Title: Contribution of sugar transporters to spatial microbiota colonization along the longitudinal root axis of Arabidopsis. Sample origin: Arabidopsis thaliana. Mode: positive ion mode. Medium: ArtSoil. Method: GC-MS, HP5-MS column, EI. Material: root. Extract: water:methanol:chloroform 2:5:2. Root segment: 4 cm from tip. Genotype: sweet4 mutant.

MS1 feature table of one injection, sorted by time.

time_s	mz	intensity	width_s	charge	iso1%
697	295.1	9.6e3	2	1	31
697	341.0	7.1e3	2	1	32
697	324.9	2.4e3	2	-	-
697	326.9	1.6e3	2	1	29
697	281.0	4.2e3	2	1	29
697	266.9	3.0e3	2	-	-
698	219.1	4.8e3	2	-	-
699	143.0	1.7e3	5	-	-
699	159.0	2.9e3	2	-	-
699	125.0	1.4e3	2	-	-
699	83.1	4.4e3	2	-	-
700	215.1	2.2e3	2	-	-
700	243.0	1.6e3	2	-	-
701	66.9	2.4e3	5	-	-
701	217.1	1.2e4	1	1	23
701	205.0	2.6e3	3	-	-
701	220.1	1.9e3	2	-	-
701	362.1	1.4e3	1	-	-
702	292.1	4.0e3	2	1	26
702	160.0	1.3e3	2	-	-
702	204.0	3.9e3	2	-	-
703	144.0	1.4e3	2	-	-
704	383.2	4.3e3	2	1	24
704	83.0	3.4e3	2	-	-
704	201.1	2.3e3	2	-	-
704	142.0	1.3e3	3	-	-
704	363.1	1.3e3	2	1	29
704	153.0	1.3e3	2	-	-
704	317.1	1.3e3	2	1	29
704	169.1	3.1e3	2	-	-
705	156.0	2.4e3	3	-	-
705	198.0	2.9e3	2	-	-
705	129.0	2.6e3	3	-	-
706	288.0	1.3e3	2	-	-
707	82.0	1.3e3	3	-	-
707	70.1	6.6e3	2	-	-
707	110.0	6.6e3	2	-	-
707	224.0	3.5e3	2	1	27
707	221.0	1.5e3	3	-	-
707	184.0	7.5e3	31	1	22
